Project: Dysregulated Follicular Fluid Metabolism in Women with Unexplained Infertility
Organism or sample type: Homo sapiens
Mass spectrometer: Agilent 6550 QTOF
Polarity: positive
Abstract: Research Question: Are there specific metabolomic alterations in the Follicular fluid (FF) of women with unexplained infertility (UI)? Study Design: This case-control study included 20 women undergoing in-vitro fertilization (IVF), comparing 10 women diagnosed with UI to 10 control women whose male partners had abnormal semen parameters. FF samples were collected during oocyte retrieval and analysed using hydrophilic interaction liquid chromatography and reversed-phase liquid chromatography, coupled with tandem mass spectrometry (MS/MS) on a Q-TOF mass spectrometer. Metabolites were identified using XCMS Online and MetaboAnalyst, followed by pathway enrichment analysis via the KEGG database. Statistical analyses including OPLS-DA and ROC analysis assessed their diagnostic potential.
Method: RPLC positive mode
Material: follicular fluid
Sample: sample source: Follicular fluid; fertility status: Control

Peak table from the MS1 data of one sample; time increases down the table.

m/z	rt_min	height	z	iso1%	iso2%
457.270	7.94	1.5e4	-	-	-
457.323	7.94	1.4e4	-	-	-
452.315	7.94	1.3e4	1	36	-
480.346	7.94	1.3e4	-	-	-
341.311	7.94	1.2e4	-	-	-
542.801	7.94	8.7e3	-	-	-
255.225	7.94	8.1e3	-	-	-
448.212	7.94	6.6e3	-	-	-
280.230	7.94	6.1e3	-	-	-
237.218	7.94	5.8e3	-	-	-
532.316	7.94	5.4e3	-	-	-
458.268	7.94	4.7e3	-	-	-
469.182	7.94	4.3e3	-	-	-
207.099	7.94	4.0e3	-	-	-
139.110	7.94	3.9e3	-	-	-
393.264	7.94	3.7e3	-	-	-
225.218	7.94	3.6e3	-	-	-
242.244	7.94	3.5e3	-	-	-
426.255	7.94	3.5e3	-	-	-
229.232	7.94	3.4e3	-	-	-
353.183	7.94	3.4e3	-	-	-
374.278	7.94	3.3e3	-	-	-
247.105	7.94	3.3e3	-	-	-
428.208	7.94	3.2e3	-	-	-
492.258	8.00	1.6e4	1	28	-
540.325	8.00	9.7e3	-	-	-
580.273	8.00	9.7e3	1	38	-
535.215	8.00	7.0e3	-	-	-
478.231	8.00	6.6e3	-	-	-
213.034	8.00	5.6e3	-	-	-
386.203	8.00	5.1e3	-	-	-
149.130	8.00	5.0e3	-	-	-
510.306	8.00	4.6e3	-	-	-
386.077	8.00	4.4e3	-	-	-
433.172	8.00	4.4e3	-	-	-
386.233	8.00	4.1e3	-	-	-
363.246	8.00	4.0e3	-	-	-
391.153	8.00	3.8e3	-	-	-
408.304	8.00	3.5e3	-	-	-
347.252	8.00	3.5e3	-	-	-
136.062	8.00	3.4e3	-	-	-
387.244	8.00	3.2e3	-	-	-
351.246	8.00	3.1e3	-	-	-
317.205	8.05	1.6e4	-	-	-
358.281	8.05	1.1e4	-	-	-
272.291	8.05	1.1e4	-	-	-
320.251	8.05	8.9e3	-	-	-
286.234	8.05	7.5e3	-	-	-
502.306	8.05	7.5e3	-	-	-
455.271	8.05	6.5e3	-	-	-
384.307	8.05	6.3e3	-	-	-
245.223	8.05	5.9e3	-	-	-
261.217	8.05	5.3e3	-	-	-
459.270	8.05	4.9e3	-	-	-
110.061	8.05	4.8e3	-	-	-
261.084	8.05	4.8e3	-	-	-
388.336	8.05	4.8e3	-	-	-
330.247	8.05	4.1e3	-	-	-
309.235	8.05	3.7e3	-	-	-
480.393	8.05	3.6e3	-	-	-
159.087	8.05	2.8e3	-	-	-
400.256	8.11	1.3e4	-	-	-
284.290	8.11	1.3e4	-	-	-
564.814	8.11	1.2e4	2	64	-
175.013	8.11	1.1e4	-	-	-
201.042	8.11	1.1e4	-	-	-
576.349	8.11	9.5e3	-	-	-
281.261	8.11	8.0e3	-	-	-
553.824	8.11	7.5e3	-	-	-
179.140	8.11	7.0e3	-	-	-
542.226	8.11	5.4e3	-	-	-
564.282	8.11	5.4e3	-	-	-
301.212	8.11	4.8e3	-	-	-
539.276	8.11	4.4e3	-	-	-
231.075	8.11	4.1e3	-	-	-
257.221	8.11	4.1e3	-	-	-
253.248	8.11	3.9e3	-	-	-
365.262	8.11	3.8e3	-	-	-
557.192	8.11	3.5e3	-	-	-
355.198	8.17	1.6e4	-	-	-
263.233	8.17	1.4e4	-	-	-
395.289	8.17	1.4e4	-	-	-
319.223	8.17	1.2e4	-	-	-
548.242	8.17	1.1e4	1	38	-
339.205	8.17	1.0e4	-	-	-
754.473	8.17	1.0e4	-	-	-
243.172	8.17	8.1e3	-	-	-
431.213	8.17	7.5e3	-	-	-
253.628	8.17	6.4e3	-	-	-
311.181	8.17	6.3e3	-	-	-
935.598	8.17	5.2e3	-	-	-
503.310	8.17	5.1e3	-	-	-
353.261	8.17	4.2e3	-	-	-
370.234	8.17	4.1e3	-	-	-
242.280	8.17	4.1e3	-	-	-
583.369	8.17	3.8e3	-	-	-
343.220	8.17	3.6e3	-	-	-
240.102	8.17	3.5e3	-	-	-
312.249	8.17	3.4e3	-	-	-
286.306	8.23	1.7e4	-	-	-
586.827	8.23	1.6e4	2	69	-
269.187	8.23	1.3e4	-	-	-
598.362	8.23	1.1e4	-	-	-
450.292	8.23	1.0e4	1	48	-
256.296	8.23	1.0e4	-	-	-
435.283	8.23	9.6e3	-	-	-
433.323	8.23	9.4e3	1	42	-
303.229	8.23	9.3e3	-	-	-
575.836	8.23	8.2e3	-	-	-
461.217	8.23	7.3e3	-	-	-
352.243	8.23	7.3e3	-	-	-
259.201	8.23	7.1e3	-	-	-
356.218	8.23	6.8e3	-	-	-
307.186	8.23	6.7e3	-	-	-
335.215	8.23	6.4e3	-	-	-
506.268	8.23	6.3e3	-	-	-
476.367	8.23	6.0e3	-	-	-
340.280	8.23	5.9e3	-	-	-
452.274	8.23	5.6e3	-	-	-
536.249	8.23	5.0e3	-	-	-
293.241	8.23	4.9e3	-	-	-
193.155	8.23	4.9e3	-	-	-
217.192	8.23	4.7e3	-	-	-
428.329	8.23	4.6e3	-	-	-
436.292	8.23	4.1e3	-	-	-
321.236	8.28	1.6e4	1	22	-
342.296	8.28	1.3e4	-	-	-
583.249	8.28	9.9e3	-	-	-
462.387	8.28	9.7e3	-	-	-
175.109	8.28	9.4e3	-	-	-
350.301	8.28	9.1e3	-	-	-
427.280	8.28	7.5e3	-	-	-
366.298	8.28	6.6e3	-	-	-
311.251	8.28	5.5e3	-	-	-
329.168	8.28	5.2e3	-	-	-
399.267	8.28	5.0e3	-	-	-
251.196	8.28	5.0e3	-	-	-
267.228	8.28	4.9e3	-	-	-
472.356	8.28	4.9e3	-	-	-
307.258	8.28	4.6e3	-	-	-
454.370	8.28	4.2e3	-	-	-
285.217	8.28	4.0e3	-	-	-
325.267	8.28	3.9e3	-	-	-
418.301	8.28	3.9e3	-	-	-
344.212	8.28	3.7e3	-	-	-
472.268	8.28	3.5e3	-	-	-
365.312	8.28	3.4e3	-	-	-
430.345	8.28	3.2e3	-	-	-
467.351	8.34	1.3e4	-	-	-
344.313	8.34	1.2e4	1	28	-
381.310	8.34	1.2e4	-	-	-
383.324	8.34	1.0e4	-	-	-
620.376	8.34	1.0e4	2	54	-
325.228	8.34	1.0e4	-	-	-
341.262	8.34	9.4e3	-	-	-
368.310	8.34	8.9e3	-	-	-
597.849	8.34	8.1e3	-	-	-
352.314	8.34	8.0e3	-	-	-
534.305	8.34	7.5e3	-	-	-
442.254	8.34	6.8e3	-	-	-
584.253	8.34	6.6e3	-	-	-
285.238	8.34	6.5e3	-	-	-
961.613	8.34	6.5e3	-	-	-
574.259	8.34	6.2e3	-	-	-
444.326	8.34	5.5e3	-	-	-
269.095	8.34	5.2e3	-	-	-
453.362	8.34	4.4e3	-	-	-
247.238	8.34	3.8e3	-	-	-
375.247	8.34	3.7e3	-	-	-
658.154	8.34	3.6e3	-	-	-
251.234	8.34	3.6e3	-	-	-
465.310	8.34	3.4e3	-	-	-
485.280	8.34	3.4e3	-	-	-
249.217	8.34	3.0e3	-	-	-
500.272	8.39	1.6e4	-	-	-
281.244	8.39	1.4e4	-	-	-
422.322	8.39	1.1e4	-	-	-
417.330	8.39	1.1e4	-	-	-
385.285	8.39	1.0e4	-	-	-
488.304	8.39	1.0e4	-	-	-
564.297	8.39	1.0e4	-	-	-
411.285	8.39	1.0e4	-	-	-
355.277	8.39	9.9e3	-	-	-
386.321	8.39	9.6e3	-	-	-
429.259	8.39	9.2e3	-	-	-
540.303	8.39	8.0e3	-	-	-
364.337	8.39	7.9e3	-	-	-
493.305	8.39	7.3e3	-	-	-
251.174	8.39	6.9e3	-	-	-
305.242	8.39	6.9e3	-	-	-
266.636	8.39	6.8e3	-	-	-
457.230	8.39	6.8e3	-	-	-
540.357	8.39	6.7e3	-	-	-
372.212	8.39	6.7e3	-	-	-
370.325	8.39	6.2e3	-	-	-
299.253	8.39	6.1e3	-	-	-
329.243	8.39	6.0e3	-	-	-
532.281	8.39	5.6e3	-	-	-
388.189	8.39	5.6e3	-	-	-
418.342	8.39	5.4e3	-	-	-
319.282	8.39	5.3e3	-	-	-
586.411	8.39	5.0e3	-	-	-
439.381	8.39	4.7e3	-	-	-
283.259	8.39	4.3e3	-	-	-
457.360	8.39	4.2e3	-	-	-
333.275	8.39	4.0e3	-	-	-
308.290	8.39	4.0e3	-	-	-
351.293	8.39	4.0e3	-	-	-
349.272	8.39	3.8e3	-	-	-
444.359	8.39	3.7e3	-	-	-
474.353	8.39	3.5e3	-	-	-
630.853	8.44	1.6e4	2	60	-
337.269	8.44	1.5e4	1	29	-
512.408	8.44	1.4e4	-	-	-
442.348	8.44	1.3e4	-	-	-
533.360	8.44	1.3e4	1	36	-
458.345	8.44	1.1e4	1	42	-
324.285	8.44	1.1e4	-	-	-
361.270	8.44	8.9e3	-	-	-
524.269	8.44	8.9e3	-	-	-
408.362	8.44	8.5e3	-	-	-
600.272	8.44	8.3e3	-	-	-
570.236	8.44	8.3e3	-	-	-
363.303	8.44	7.9e3	-	-	-
511.378	8.44	7.7e3	-	-	-
642.389	8.44	7.6e3	-	-	-
430.289	8.44	7.6e3	-	-	-
566.270	8.44	7.4e3	-	-	-
354.331	8.44	7.4e3	-	-	-
488.352	8.44	7.3e3	-	-	-
619.862	8.44	7.0e3	-	-	-
449.142	8.44	6.7e3	-	-	-
422.377	8.44	5.8e3	-	-	-
438.333	8.44	5.8e3	-	-	-
191.103	8.44	5.4e3	-	-	-
517.262	8.44	5.2e3	-	-	-
348.285	8.44	4.9e3	-	-	-
466.354	8.44	4.8e3	-	-	-
378.352	8.44	4.7e3	-	-	-
419.271	8.44	4.6e3	-	-	-
371.252	8.44	4.6e3	-	-	-
505.213	8.44	4.5e3	-	-	-
377.320	8.44	4.4e3	-	-	-
585.261	8.44	4.1e3	-	-	-
401.154	8.44	3.6e3	-	-	-
358.326	8.44	3.5e3	-	-	-
578.274	8.44	3.1e3	-	-	-
443.276	8.49	1.7e4	1	42	-
558.288	8.49	1.1e4	1	33	-
227.197	8.49	9.8e3	-	-	-
975.628	8.49	9.4e3	1	45	-
483.243	8.49	9.2e3	-	-	-
476.306	8.49	9.1e3	1	35	-
452.388	8.49	7.5e3	-	-	-
476.265	8.49	7.3e3	-	-	-
323.251	8.49	6.4e3	-	-	-
486.371	8.49	5.8e3	-	-	-
576.273	8.49	5.4e3	-	-	-
525.174	8.49	5.1e3	-	-	-
296.291	8.49	4.9e3	-	-	-
514.294	8.49	4.6e3	-	-	-
530.314	8.49	4.4e3	-	-	-
594.257	8.49	3.8e3	-	-	-
630.436	8.49	3.4e3	-	-	-
650.388	8.54	1.7e4	2	61	-
997.613	8.54	1.1e4	1	46	-
443.329	8.54	1.1e4	-	-	-
652.865	8.54	8.5e3	2	66	-
291.643	8.54	7.9e3	-	-	-
577.388	8.54	7.7e3	1	40	-
466.403	8.54	6.0e3	-	-	-
664.401	8.54	5.1e3	-	-	-
510.392	8.54	4.9e3	-	-	-
641.876	8.54	4.7e3	-	-	-
995.597	8.54	4.5e3	1	64	-
564.340	8.54	4.4e3	-	-	-
582.286	8.54	3.9e3	-	-	-
551.808	8.54	3.7e3	-	-	-
555.408	8.54	3.6e3	-	-	-
590.313	8.60	1.3e4	1	34	-
539.308	8.60	1.2e4	2	60	-
973.614	8.60	7.7e3	1	50	-
473.339	8.60	6.3e3	-	-	-
798.970	8.60	5.4e3	2	88	-
438.372	8.60	4.8e3	-	-	-
436.277	8.60	4.4e3	-	-	-
557.437	8.60	3.3e3	-	-	-
448.337	8.60	3.0e3	-	-	-
519.820	8.60	2.9e3	-	-	-
526.388	8.64	1.6e4	1	29	-
502.365	8.64	1.2e4	-	-	-
304.296	8.64	1.2e4	1	25	-
337.230	8.64	8.4e3	1	25	-
786.970	8.64	7.8e3	2	84	-
576.402	8.64	7.6e3	-	-	-
487.354	8.64	7.5e3	-	-	-
672.401	8.64	7.4e3	2	83	-
360.305	8.64	5.3e3	-	-	-
530.404	8.64	5.1e3	-	-	-
267.644	8.70	1.7e4	2	26	-
774.971	8.70	9.6e3	2	81	-
554.419	8.70	5.9e3	-	-	-
124.998	8.70	4.8e3	-	-	-
766.981	8.70	2.6e3	2	72	-
289.176	8.70	2.6e3	-	-	-
604.432	8.70	1.9e3	-	-	-
507.320	8.77	9.3e3	-	-	-
660.481	8.77	9.2e3	1	36	-
296.664	8.77	7.7e3	2	52	-
620.428	8.77	6.8e3	-	-	-
575.370	8.77	6.7e3	-	-	-
949.614	8.77	6.6e3	1	45	-
510.429	8.77	5.2e3	1	40	-
551.344	8.77	4.7e3	-	-	-
694.414	8.77	4.6e3	2	63	-
517.365	8.77	3.7e3	-	-	-
288.675	8.77	3.2e3	-	-	-
529.367	8.77	1.9e3	-	-	-
556.434	8.82	9.9e3	-	-	-
664.454	8.82	5.7e3	1	46	-
574.427	8.82	5.3e3	-	-	-
704.506	8.82	4.7e3	-	-	-
531.380	8.82	4.2e3	-	-	-
241.176	8.82	3.2e3	-	-	-
919.664	8.82	2.9e3	-	-	-
614.440	8.89	1.7e4	1	34	-
619.396	8.89	4.7e3	-	-	-
599.436	8.89	3.5e3	-	-	-
770.957	8.89	3.2e3	-	-	-
716.427	8.89	3.2e3	-	-	-
754.981	8.89	2.8e3	2	121	-
561.390	8.89	2.6e3	-	-	-
658.466	8.97	1.3e4	1	36	-
269.222	8.97	8.8e3	1	21	-
595.373	8.97	4.8e3	-	-	-
708.480	8.97	4.8e3	1	42	-
618.450	8.97	4.5e3	-	-	-
554.452	8.97	3.9e3	-	-	-
663.421	8.97	3.3e3	-	-	-
171.135	8.97	2.8e3	-	-	-
895.663	8.97	2.7e3	-	-	-
748.530	8.97	2.1e3	-	-	-
448.351	8.97	2.1e3	-	-	-
605.419	8.97	1.7e3	-	-	-
526.423	9.02	1.2e4	1	31	-
600.459	9.02	8.2e3	1	33	-
662.475	9.02	4.9e3	1	44	-
639.401	9.02	4.2e3	1	45	-
738.440	9.02	3.0e3	-	-	-
436.393	9.02	1.8e3	-	-	-
516.811	9.02	1.7e3	-	-	-
702.491	9.10	8.9e3	1	41	-
644.485	9.10	6.1e3	1	36	-
540.339	9.10	5.1e3	-	-	-
921.678	9.10	3.6e3	-	-	-
752.505	9.10	3.3e3	-	-	-
788.477	9.10	2.3e3	-	-	-
707.447	9.10	2.1e3	-	-	-
284.326	9.10	2.1e3	-	-	-
613.411	9.10	1.9e3	-	-	-
438.292	9.14	6.3e3	1	34	-
683.425	9.14	5.3e3	1	41	-
507.819	9.14	4.3e3	-	-	-
706.500	9.14	4.2e3	-	-	-
999.646	9.22	1.3e4	-	-	-
570.449	9.22	1.2e4	1	31	-
775.977	9.22	9.0e3	2	69	-
746.519	9.22	5.4e3	1	41	-
505.261	9.22	5.2e3	-	-	-
688.511	9.22	4.0e3	-	-	-
407.762	9.22	3.7e3	-	-	-
432.779	9.22	2.9e3	-	-	-
796.531	9.22	2.8e3	-	-	-
562.355	9.22	2.5e3	-	-	-
661.444	9.22	1.9e3	-	-	-
528.319	9.28	1.4e4	2	50	-
847.178	9.28	7.0e3	1	45	28
247.239	9.28	6.0e3	-	-	-
727.451	9.28	5.8e3	1	36	-
282.218	9.28	5.1e3	-	-	-
750.525	9.28	4.1e3	-	-	-
457.344	9.28	3.2e3	-	-	-
998.647	9.28	3.0e3	-	-	-
575.404	9.28	3.0e3	-	-	-
732.537	9.28	2.8e3	-	-	-
788.984	9.28	2.7e3	-	-	-
692.483	9.28	2.4e3	-	-	-
619.431	9.28	2.3e3	-	-	-
507.261	9.28	2.3e3	-	-	-
255.207	9.28	2.2e3	-	-	-
450.355	9.28	2.2e3	-	-	-
840.557	9.28	1.8e3	-	-	-
352.316	9.32	1.2e4	-	-	-
329.243	9.32	1.1e4	1	24	-
614.475	9.32	9.3e3	1	41	-
305.243	9.32	7.9e3	-	-	-
335.289	9.32	5.9e3	-	-	-
771.475	9.32	5.5e3	1	43	-
331.277	9.32	4.7e3	-	-	-
592.330	9.32	4.4e3	-	-	-
